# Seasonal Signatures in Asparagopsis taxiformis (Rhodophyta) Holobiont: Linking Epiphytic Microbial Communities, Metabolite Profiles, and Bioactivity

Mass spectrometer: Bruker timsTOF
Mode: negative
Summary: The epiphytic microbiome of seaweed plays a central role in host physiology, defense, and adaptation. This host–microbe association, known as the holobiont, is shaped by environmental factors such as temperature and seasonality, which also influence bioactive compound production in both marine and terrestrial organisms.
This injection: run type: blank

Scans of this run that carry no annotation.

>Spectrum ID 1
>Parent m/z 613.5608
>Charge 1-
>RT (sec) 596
peak_mz | Intensity
283.2647 | 100
284.2678 | 17

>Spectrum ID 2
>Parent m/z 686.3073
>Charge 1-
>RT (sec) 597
peak_mz | Intensity
134.8925 | 29
264.9880 | 29
312.2923 | 94
476.2750 | 29
641.5730 | 100
642.5826 | 57

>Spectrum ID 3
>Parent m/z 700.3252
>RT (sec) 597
peak_mz | Intensity
227.2014 | 11
264.9948 | 10
312.2903 | 84
313.2947 | 16
456.2728 | 9
457.2708 | 8
496.2852 | 16
516.2891 | 25
641.5748 | 100
642.5711 | 40

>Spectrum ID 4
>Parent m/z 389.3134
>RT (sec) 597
peak_mz | Intensity
118.9645 | 46
329.2849 | 100
329.2922 | 75

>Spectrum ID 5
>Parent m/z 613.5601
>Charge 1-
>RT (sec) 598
peak_mz | Intensity
283.2645 | 100
284.2674 | 19

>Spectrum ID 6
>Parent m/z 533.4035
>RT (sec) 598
peak_mz | Intensity
473.3854 | 100
474.3875 | 34
475.3822 | 9

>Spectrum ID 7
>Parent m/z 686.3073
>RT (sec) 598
peak_mz | Intensity
213.1148 | 44
283.2638 | 53
312.2899 | 64
641.5675 | 100
642.5682 | 51

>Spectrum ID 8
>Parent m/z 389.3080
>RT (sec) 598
peak_mz | Intensity
329.2865 | 100

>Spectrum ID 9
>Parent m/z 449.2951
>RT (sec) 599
peak_mz | Intensity
363.1834 | 100
364.1890 | 27
365.1872 | 11
405.2844 | 22
433.2621 | 97
434.2651 | 40

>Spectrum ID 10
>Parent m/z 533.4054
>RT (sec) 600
peak_mz | Intensity
473.3867 | 100
474.3890 | 30
475.3865 | 5

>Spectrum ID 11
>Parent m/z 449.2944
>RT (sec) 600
peak_mz | Intensity
363.1859 | 100
364.1822 | 16
433.2626 | 22
434.2689 | 19

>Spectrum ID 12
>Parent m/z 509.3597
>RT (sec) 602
peak_mz | Intensity
363.1811 | 100
433.2630 | 68
434.2529 | 88

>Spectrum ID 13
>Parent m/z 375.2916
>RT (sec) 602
peak_mz | Intensity
329.2894 | 100

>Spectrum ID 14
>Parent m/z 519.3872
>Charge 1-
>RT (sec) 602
peak_mz | Intensity
473.3850 | 100
474.3886 | 54
475.3842 | 17

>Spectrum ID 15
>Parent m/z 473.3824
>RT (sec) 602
peak_mz | Intensity
219.0875 | 17
457.3541 | 8
473.3851 | 100

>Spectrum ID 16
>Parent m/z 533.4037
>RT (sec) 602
peak_mz | Intensity
473.3846 | 100
474.3878 | 32
475.3918 | 9

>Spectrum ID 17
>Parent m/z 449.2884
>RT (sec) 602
peak_mz | Intensity
363.1842 | 100
364.1827 | 20
365.1814 | 20
433.2636 | 57
434.2651 | 41

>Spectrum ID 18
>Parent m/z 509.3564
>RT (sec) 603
peak_mz | Intensity
363.1811 | 90
364.1682 | 100

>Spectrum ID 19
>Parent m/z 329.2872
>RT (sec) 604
peak_mz | Intensity
283.2642 | 17
284.2732 | 2
311.2776 | 17
313.2559 | 8
314.2649 | 3
329.2880 | 100

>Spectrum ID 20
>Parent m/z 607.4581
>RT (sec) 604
peak_mz | Intensity
529.4626 | 100

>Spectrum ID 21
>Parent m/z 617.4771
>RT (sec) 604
peak_mz | Intensity
363.1838 | 100
364.1847 | 41
531.3683 | 82
532.3796 | 28
601.4460 | 99
602.4561 | 77
603.4635 | 14
617.4816 | 40

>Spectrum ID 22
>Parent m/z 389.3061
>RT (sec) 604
peak_mz | Intensity
329.2843 | 100

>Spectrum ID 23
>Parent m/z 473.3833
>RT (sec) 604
peak_mz | Intensity
219.0869 | 14
457.3356 | 7
473.3855 | 100

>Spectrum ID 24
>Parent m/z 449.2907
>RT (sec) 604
peak_mz | Intensity
363.1834 | 100
364.1838 | 27
364.2068 | 8
365.1850 | 15
433.2614 | 57
433.6584 | 7
434.2639 | 16
435.2593 | 12

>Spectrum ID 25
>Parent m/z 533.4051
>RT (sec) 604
peak_mz | Intensity
473.3844 | 100
474.3878 | 34
475.3865 | 13

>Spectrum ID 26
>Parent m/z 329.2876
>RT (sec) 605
peak_mz | Intensity
282.2841 | 2
283.2675 | 7
284.2654 | 3
295.2484 | 2
311.2790 | 7
311.2879 | 4
312.2786 | 2
313.2580 | 8
314.2603 | 3
329.2887 | 100

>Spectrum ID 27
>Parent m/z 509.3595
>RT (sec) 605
peak_mz | Intensity
363.1824 | 100

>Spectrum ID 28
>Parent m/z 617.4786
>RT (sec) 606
peak_mz | Intensity
283.2653 | 21
363.1844 | 82
364.1850 | 35
467.2364 | 14
531.3710 | 100
532.3681 | 47
601.4435 | 87
602.4570 | 41
603.4445 | 14
617.4767 | 24

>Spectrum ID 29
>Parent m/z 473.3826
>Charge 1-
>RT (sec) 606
peak_mz | Intensity
219.0857 | 8
457.3531 | 13
473.3859 | 100

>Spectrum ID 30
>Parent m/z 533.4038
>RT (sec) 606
peak_mz | Intensity
473.3846 | 100
474.3873 | 38
475.3884 | 9

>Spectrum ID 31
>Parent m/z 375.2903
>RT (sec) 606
peak_mz | Intensity
281.0011 | 100

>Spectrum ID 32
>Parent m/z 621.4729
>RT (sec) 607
peak_mz | Intensity
366.1864 | 100
529.4692 | 96
533.3698 | 96
603.4453 | 84

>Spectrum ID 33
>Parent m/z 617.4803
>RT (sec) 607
peak_mz | Intensity
283.2672 | 19
284.2665 | 17
363.1838 | 100
364.1829 | 18
365.1782 | 14
531.3709 | 85
532.3738 | 25
533.3754 | 19
601.4533 | 95
602.4491 | 46
603.4514 | 13
603.4630 | 12
617.4792 | 33

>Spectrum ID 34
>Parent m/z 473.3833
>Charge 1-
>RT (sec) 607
peak_mz | Intensity
457.3564 | 15
473.3840 | 100

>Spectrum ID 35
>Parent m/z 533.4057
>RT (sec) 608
peak_mz | Intensity
473.3846 | 100
474.3875 | 36
475.3840 | 9

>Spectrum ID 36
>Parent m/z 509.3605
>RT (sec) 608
peak_mz | Intensity
126.9050 | 88
363.1832 | 100
434.2632 | 69

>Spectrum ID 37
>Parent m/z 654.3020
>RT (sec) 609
peak_mz | Intensity
112.9856 | 100
113.9904 | 5
205.1575 | 3
223.0283 | 4

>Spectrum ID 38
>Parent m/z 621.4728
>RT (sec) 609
peak_mz | Intensity
180.0789 | 49
529.4623 | 100
530.4621 | 56
534.3691 | 39
603.4456 | 29
604.4490 | 39
619.4808 | 34

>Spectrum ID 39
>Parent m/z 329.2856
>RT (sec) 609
peak_mz | Intensity
195.8641 | 2
283.2635 | 5
284.2682 | 3
311.2773 | 7
312.2716 | 3
313.2579 | 8
314.2585 | 4
318.1879 | 2
329.2880 | 100

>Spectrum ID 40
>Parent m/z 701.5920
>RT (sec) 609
peak_mz | Intensity
242.1643 | 6
312.2890 | 14
436.2666 | 7
516.2841 | 11
641.5444 | 12
641.5697 | 100
642.5737 | 35
643.5771 | 17

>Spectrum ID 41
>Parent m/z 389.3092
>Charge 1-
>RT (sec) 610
peak_mz | Intensity
329.2903 | 100

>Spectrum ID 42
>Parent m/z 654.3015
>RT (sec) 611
peak_mz | Intensity
112.9852 | 100
162.9826 | 4
165.0419 | 7
277.1808 | 4

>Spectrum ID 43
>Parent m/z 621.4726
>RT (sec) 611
peak_mz | Intensity
365.1841 | 41
529.4670 | 100
530.4679 | 69
533.3774 | 34
603.4438 | 33

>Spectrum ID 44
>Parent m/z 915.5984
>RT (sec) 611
peak_mz | Intensity
277.1802 | 14
915.5934 | 100

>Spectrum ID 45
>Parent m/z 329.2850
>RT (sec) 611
peak_mz | Intensity
236.1057 | 4
283.2636 | 6
295.2465 | 4
311.2775 | 10
312.2837 | 3
313.2571 | 6
314.2582 | 3
329.2886 | 100

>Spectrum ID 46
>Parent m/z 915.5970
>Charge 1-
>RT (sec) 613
peak_mz | Intensity
854.6822 | 11
915.5951 | 100

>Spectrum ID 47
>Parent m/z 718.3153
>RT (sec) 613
peak_mz | Intensity
312.2922 | 100
313.2615 | 11
313.2810 | 15
313.2978 | 13
329.2879 | 12
716.5902 | 13

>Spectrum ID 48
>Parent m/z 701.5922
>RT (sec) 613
peak_mz | Intensity
227.2009 | 5
312.2899 | 11
313.2935 | 6
540.2687 | 7
641.5726 | 100
642.5714 | 40
642.9171 | 4
643.5687 | 16

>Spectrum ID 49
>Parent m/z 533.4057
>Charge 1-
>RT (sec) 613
peak_mz | Intensity
473.3846 | 100
474.3878 | 31
475.3879 | 6

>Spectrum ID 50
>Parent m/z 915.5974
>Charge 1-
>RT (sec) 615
peak_mz | Intensity
134.9416 | 8
255.2321 | 8
915.5961 | 100

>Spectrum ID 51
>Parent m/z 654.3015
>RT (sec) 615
peak_mz | Intensity
112.9859 | 25
118.9922 | 48
162.9820 | 100
312.2899 | 43
313.2924 | 7
314.2967 | 3
534.3054 | 4

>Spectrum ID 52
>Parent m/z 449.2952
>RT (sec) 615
peak_mz | Intensity
363.1849 | 100
364.1860 | 23
365.1834 | 8
433.2640 | 42
434.2653 | 15
435.2634 | 15

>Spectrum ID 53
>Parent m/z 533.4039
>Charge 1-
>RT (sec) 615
peak_mz | Intensity
473.3847 | 100
474.3886 | 51
475.3909 | 9

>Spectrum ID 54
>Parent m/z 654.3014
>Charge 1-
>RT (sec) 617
peak_mz | Intensity
112.9864 | 9
118.9926 | 37
155.0137 | 3
162.9823 | 100
163.9863 | 6
312.2902 | 45
313.2952 | 12
534.3010 | 3

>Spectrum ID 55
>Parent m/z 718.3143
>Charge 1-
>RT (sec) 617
peak_mz | Intensity
312.2906 | 100
313.2906 | 19
313.2946 | 20
314.2975 | 8
328.2859 | 12

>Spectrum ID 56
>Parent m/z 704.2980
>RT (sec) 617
peak_mz | Intensity
300.2516 | 17
641.5685 | 24
642.5740 | 100
643.5684 | 75

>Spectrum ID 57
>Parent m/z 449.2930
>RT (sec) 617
peak_mz | Intensity
286.1551 | 4
363.1851 | 100
364.1873 | 18
365.1839 | 12
405.2831 | 6
433.2643 | 60
434.2640 | 22

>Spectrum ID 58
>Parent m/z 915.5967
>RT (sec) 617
peak_mz | Intensity
141.0176 | 12
205.1558 | 9
915.5949 | 100

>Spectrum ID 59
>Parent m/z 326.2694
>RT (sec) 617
peak_mz | Intensity
325.1849 | 100

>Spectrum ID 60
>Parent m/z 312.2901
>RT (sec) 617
peak_mz | Intensity
190.1644 | 100

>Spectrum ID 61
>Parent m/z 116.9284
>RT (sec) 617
peak_mz | Intensity
100.9270 | 100
116.9279 | 72

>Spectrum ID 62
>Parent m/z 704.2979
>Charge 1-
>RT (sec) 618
peak_mz | Intensity
312.2958 | 8
641.5737 | 17
642.5775 | 100
643.5793 | 30
644.5783 | 13

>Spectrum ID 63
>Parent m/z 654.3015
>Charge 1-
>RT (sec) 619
peak_mz | Intensity
112.9857 | 7
118.9924 | 45
162.9825 | 100
163.9854 | 4
312.2900 | 45
313.2936 | 11

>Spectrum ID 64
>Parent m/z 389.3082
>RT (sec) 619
peak_mz | Intensity
329.2906 | 100

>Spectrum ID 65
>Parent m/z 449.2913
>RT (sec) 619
peak_mz | Intensity
121.0283 | 9
363.1849 | 100
364.1838 | 20
365.0455 | 5
365.1865 | 11
368.0974 | 6
433.2621 | 52
434.2640 | 11
435.2606 | 5
435.2715 | 5

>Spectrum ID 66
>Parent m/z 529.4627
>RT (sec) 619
peak_mz | Intensity
528.4556 | 10
529.4615 | 100

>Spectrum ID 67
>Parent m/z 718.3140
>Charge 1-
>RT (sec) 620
peak_mz | Intensity
312.2917 | 100
313.2930 | 25
314.2963 | 5
578.2735 | 4

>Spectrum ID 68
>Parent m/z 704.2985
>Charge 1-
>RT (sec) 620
peak_mz | Intensity
300.2504 | 9
312.2910 | 28
641.5739 | 25
642.5780 | 100
643.5801 | 53
644.5796 | 21

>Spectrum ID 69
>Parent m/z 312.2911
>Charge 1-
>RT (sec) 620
peak_mz | Intensity
311.1689 | 90
312.2925 | 100

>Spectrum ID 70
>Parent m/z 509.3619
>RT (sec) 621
peak_mz | Intensity
363.1849 | 100

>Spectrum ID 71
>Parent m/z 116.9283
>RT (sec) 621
peak_mz | Intensity
116.9299 | 100

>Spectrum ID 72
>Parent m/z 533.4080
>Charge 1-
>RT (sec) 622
peak_mz | Intensity
473.3855 | 100
474.3878 | 34
475.3860 | 6

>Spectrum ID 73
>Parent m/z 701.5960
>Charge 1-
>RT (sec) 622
peak_mz | Intensity
312.2917 | 26
313.2892 | 5
456.2710 | 4
476.2766 | 5
496.2836 | 4
641.5728 | 100
641.6739 | 5
642.5771 | 54
643.5453 | 3
643.5752 | 23

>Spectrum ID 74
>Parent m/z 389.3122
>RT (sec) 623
peak_mz | Intensity
329.2865 | 100

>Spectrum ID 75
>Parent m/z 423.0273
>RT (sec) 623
peak_mz | Intensity
365.1618 | 100

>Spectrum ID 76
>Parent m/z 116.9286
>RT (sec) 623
peak_mz | Intensity
116.9292 | 100

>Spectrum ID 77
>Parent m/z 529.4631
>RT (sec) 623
peak_mz | Intensity
467.2297 | 8
529.4625 | 100

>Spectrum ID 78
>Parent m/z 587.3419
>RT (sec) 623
peak_mz | Intensity
112.9861 | 39
159.0853 | 17
255.2319 | 28
509.2645 | 16
533.3507 | 100
534.3519 | 42

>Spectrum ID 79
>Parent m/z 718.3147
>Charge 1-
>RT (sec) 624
peak_mz | Intensity
312.2907 | 100
313.2951 | 19

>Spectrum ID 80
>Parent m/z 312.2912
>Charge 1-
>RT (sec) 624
peak_mz | Intensity
264.2725 | 36
312.2927 | 100

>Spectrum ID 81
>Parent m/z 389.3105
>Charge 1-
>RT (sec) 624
peak_mz | Intensity
329.2849 | 100
330.2886 | 41

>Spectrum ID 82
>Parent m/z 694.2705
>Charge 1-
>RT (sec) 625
peak_mz | Intensity
126.9033 | 80
329.2899 | 59
367.3607 | 100

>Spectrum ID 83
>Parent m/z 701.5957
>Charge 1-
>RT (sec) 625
peak_mz | Intensity
312.2892 | 19
313.2848 | 3
313.2972 | 4
641.5734 | 100
642.5755 | 61
643.5776 | 18

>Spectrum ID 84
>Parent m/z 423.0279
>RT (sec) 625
peak_mz | Intensity
365.1678 | 100

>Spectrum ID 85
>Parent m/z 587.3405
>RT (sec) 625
peak_mz | Intensity
112.9855 | 30
255.2339 | 87
455.4999 | 14
533.3495 | 100
534.3532 | 21
535.3478 | 16
570.2285 | 13

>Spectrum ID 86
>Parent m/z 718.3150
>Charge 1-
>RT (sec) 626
peak_mz | Intensity
312.2915 | 100
313.2956 | 22

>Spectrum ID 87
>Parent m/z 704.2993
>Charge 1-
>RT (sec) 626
peak_mz | Intensity
312.2942 | 44
313.2946 | 15
389.2736 | 9
641.5733 | 17
642.5720 | 100
643.5413 | 8
643.5765 | 46
644.5795 | 31
645.5798 | 10

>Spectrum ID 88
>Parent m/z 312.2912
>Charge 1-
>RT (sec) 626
peak_mz | Intensity
168.0996 | 34
264.2693 | 100

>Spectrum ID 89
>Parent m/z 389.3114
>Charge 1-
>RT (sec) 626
peak_mz | Intensity
290.1810 | 38
329.2880 | 100

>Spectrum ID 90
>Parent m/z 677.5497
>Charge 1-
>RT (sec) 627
peak_mz | Intensity
617.4843 | 100

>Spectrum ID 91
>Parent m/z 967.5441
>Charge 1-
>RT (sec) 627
peak_mz | Intensity
967.5390 | 100
